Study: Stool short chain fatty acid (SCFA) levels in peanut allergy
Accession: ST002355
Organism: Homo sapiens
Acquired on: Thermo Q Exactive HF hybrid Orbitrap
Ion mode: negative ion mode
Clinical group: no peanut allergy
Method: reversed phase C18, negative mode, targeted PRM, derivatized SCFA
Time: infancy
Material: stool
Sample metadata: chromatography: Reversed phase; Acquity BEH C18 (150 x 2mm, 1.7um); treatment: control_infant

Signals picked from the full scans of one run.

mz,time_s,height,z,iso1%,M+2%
285.0371,567,1.0e4,-,-,-
340.2038,567,9.6e3,-,-,-
308.9167,567,1.1e4,-,-,-
472.1595,567,7.8e3,-,-,-
236.7590,567,7.8e3,-,-,-
298.8878,567,7.4e3,-,-,-
248.9993,568,1.4e4,-,-,-
227.1290,568,1.3e4,-,-,-
313.0124,568,1.2e4,-,-,-
292.9871,568,1.1e4,-,-,-
305.0032,568,8.7e3,-,-,-
226.9008,568,8.1e3,-,-,-
425.0264,568,7.3e3,-,-,-
161.8935,568,6.9e3,-,-,-
265.9110,568,1.9e4,-,-,-
389.0062,568,1.9e4,-,-,-
320.8913,568,1.4e4,-,-,-
365.0047,568,9.0e3,-,-,-
164.8949,568,8.1e3,-,-,-
219.9500,568,7.9e3,-,-,-
349.9380,568,1.8e4,-,-,-
255.0064,568,1.4e4,-,-,-
333.0385,568,1.0e4,-,-,-
359.9989,568,9.2e3,-,-,-
387.0106,568,8.4e3,-,-,-
235.9911,569,1.8e4,-,-,-
216.9658,569,1.7e4,-,-,-
245.0019,569,1.4e4,-,-,-
445.0325,569,1.2e4,-,-,-
304.1230,569,2.1e4,-,-,-
335.0341,569,1.7e4,-,-,-
286.1261,569,1.6e4,-,-,-
173.1177,569,1.2e4,-,-,-
447.0282,569,1.2e4,-,-,-
299.0164,569,2.3e4,-,-,-
354.9841,569,2.2e4,-,-,-
417.1292,569,1.7e4,-,-,-
166.9072,569,1.3e4,-,-,-
218.9886,569,1.3e4,-,-,-
348.0410,570,2.2e4,-,-,-
152.0457,570,2.2e4,-,-,-
449.1353,570,2.0e4,-,-,-
236.9993,570,1.8e4,-,-,-
385.1227,570,1.7e4,-,-,-
234.9117,570,1.6e4,-,-,-
196.1167,570,2.1e4,-,-,-
347.0506,570,1.8e4,-,-,-
223.1280,570,1.7e4,-,-,-
235.8616,570,1.7e4,-,-,-
370.9954,570,1.6e4,-,-,-
203.0134,570,1.6e4,-,-,-
199.0010,570,1.2e4,-,-,-
481.1413,570,2.2e4,-,-,-
319.0496,570,1.9e4,-,-,-
277.0134,570,1.9e4,-,-,-
212.9957,570,1.8e4,-,-,-
267.0064,570,1.8e4,-,-,-
418.9968,570,1.7e4,-,-,-
224.9990,570,1.6e4,-,-,-
174.9973,570,1.4e4,-,-,-
152.9961,570,1.4e4,-,-,-
303.1164,571,2.5e4,-,-,-
321.0475,571,1.9e4,-,-,-
367.0199,571,1.8e4,-,-,-
327.0054,571,1.5e4,-,-,-
198.9224,571,1.2e4,-,-,-
367.0403,571,1.3e4,-,-,-
486.1751,571,1.3e4,-,-,-
406.9969,571,1.1e4,-,-,-
235.0003,571,1.9e4,-,-,-
248.9994,571,1.5e4,-,-,-
216.9929,571,1.4e4,-,-,-
446.9067,571,1.3e4,-,-,-
216.9370,571,1.1e4,-,-,-
160.8920,571,1.3e4,-,-,-
201.9320,571,1.0e4,-,-,-
385.0494,572,1.7e4,-,-,-
365.0044,572,1.4e4,-,-,-
306.9989,572,1.4e4,-,-,-
173.1177,572,1.1e4,-,-,-
262.9955,572,1.6e4,-,-,-
192.9890,572,1.3e4,-,-,-
170.9866,572,1.3e4,-,-,-
178.9932,572,1.1e4,-,-,-
327.0055,572,1.5e4,-,-,-
156.8941,572,1.3e4,-,-,-
308.9166,572,1.1e4,-,-,-
187.0383,572,7.0e3,-,-,-
234.7616,572,2.0e4,-,-,-
236.7594,572,1.1e4,-,-,-
339.0481,572,9.8e3,-,-,-
184.8893,572,9.4e3,-,-,-
230.9872,572,9.3e3,-,-,-
272.9970,572,8.5e3,-,-,-
160.8413,572,8.5e3,-,-,-
162.8384,572,8.4e3,-,-,-
155.0117,572,7.4e3,-,-,-
322.8872,572,7.4e3,-,-,-
257.0255,573,1.5e4,-,-,-
274.9928,573,1.3e4,-,-,-
282.9500,573,1.2e4,-,-,-
229.8743,573,9.8e3,-,-,-
262.8516,573,9.8e3,-,-,-
317.8307,573,9.3e3,-,-,-
181.0088,573,7.2e3,-,-,-
235.0201,573,1.2e4,-,-,-
234.1582,573,8.5e3,-,-,-
269.0022,573,8.4e3,-,-,-
245.0047,573,8.0e3,-,-,-
429.0009,573,7.7e3,-,-,-
168.0296,573,9.8e3,-,-,-
421.0910,573,9.5e3,-,-,-
443.0167,573,7.8e3,-,-,-
199.0019,573,6.9e3,-,-,-
184.9179,573,6.0e3,-,-,-
312.1367,574,2.0e4,-,-,-
266.1311,574,2.0e4,-,-,-
321.0382,574,8.8e3,-,-,-
399.1489,574,1.7e4,-,-,-
232.9447,574,8.5e3,-,-,-
235.0038,574,7.0e3,-,-,-
383.0519,574,6.0e3,-,-,-
228.9086,574,5.8e3,-,-,-
336.1762,574,2.0e4,-,-,-
304.9144,574,8.7e3,-,-,-
185.0274,574,5.9e3,-,-,-
207.9844,574,5.6e3,-,-,-
227.1289,575,1.5e4,-,-,-
224.9213,575,9.6e3,-,-,-
170.9867,575,9.0e3,-,-,-
362.9415,575,7.3e3,-,-,-
233.9469,575,6.3e3,-,-,-
298.8878,575,6.2e3,-,-,-
429.8604,575,5.6e3,-,-,-
325.9016,575,5.5e3,-,-,-
180.8991,575,8.5e3,-,-,-
367.0403,575,7.8e3,-,-,-
154.9954,575,7.2e3,-,-,-
249.9640,575,7.0e3,-,-,-
243.9471,575,6.9e3,-,-,-
302.9915,575,5.9e3,-,-,-
230.9000,575,5.4e3,-,-,-
393.0200,575,8.6e3,-,-,-
455.0149,575,6.9e3,-,-,-
161.9129,575,6.6e3,-,-,-
221.9028,575,7.1e3,-,-,-
405.0010,575,6.8e3,-,-,-
230.9090,576,7.0e3,-,-,-
176.9515,576,7.6e3,-,-,-
154.9275,576,6.3e3,-,-,-
343.0228,576,5.8e3,-,-,-
222.9110,576,5.6e3,-,-,-
212.9980,576,5.9e3,-,-,-
242.1762,577,1.7e4,-,-,-
171.9801,577,1.7e4,-,-,-
230.9886,577,6.9e3,-,-,-
170.9868,577,1.0e4,-,-,-
329.0073,577,6.4e3,-,-,-
377.0247,577,6.2e3,-,-,-
375.0091,577,5.6e3,-,-,-
242.8747,577,5.4e3,-,-,-
209.9187,577,7.2e3,-,-,-
495.0294,577,7.1e3,-,-,-
226.9179,577,6.2e3,-,-,-
427.0216,577,5.9e3,-,-,-
235.8621,578,1.7e4,-,-,-
174.9148,578,7.7e3,-,-,-
449.2763,578,6.8e3,-,-,-
314.8745,578,6.0e3,-,-,-
153.8678,578,6.2e3,-,-,-
215.0135,578,6.0e3,-,-,-
207.8780,578,5.8e3,-,-,-
387.0104,578,6.9e3,-,-,-
230.0684,578,6.1e3,-,-,-
437.2763,578,1.9e4,-,-,-
347.0133,578,5.9e3,-,-,-
154.8977,578,5.7e3,-,-,-
261.0005,579,6.1e3,-,-,-
196.9545,579,5.4e3,-,-,-
187.8731,579,6.9e3,-,-,-
261.0168,579,1.4e4,-,-,-
187.9414,579,7.5e3,-,-,-
185.0273,579,7.5e3,-,-,-
330.2370,579,7.2e3,-,-,-
377.0448,579,6.5e3,-,-,-
161.8933,579,5.7e3,-,-,-
249.0193,579,5.5e3,-,-,-
286.9763,579,1.4e4,-,-,-
262.9944,579,7.4e3,-,-,-
200.9192,579,7.0e3,-,-,-
208.9841,579,6.7e3,-,-,-
304.9178,580,7.0e3,-,-,-
224.9956,580,6.9e3,-,-,-
234.9343,580,6.7e3,-,-,-
350.8589,580,6.1e3,-,-,-
226.9004,580,6.0e3,-,-,-
275.9064,580,5.4e3,-,-,-
294.9821,580,1.8e4,-,-,-
345.0763,580,8.2e3,-,-,-
154.9274,580,6.6e3,-,-,-
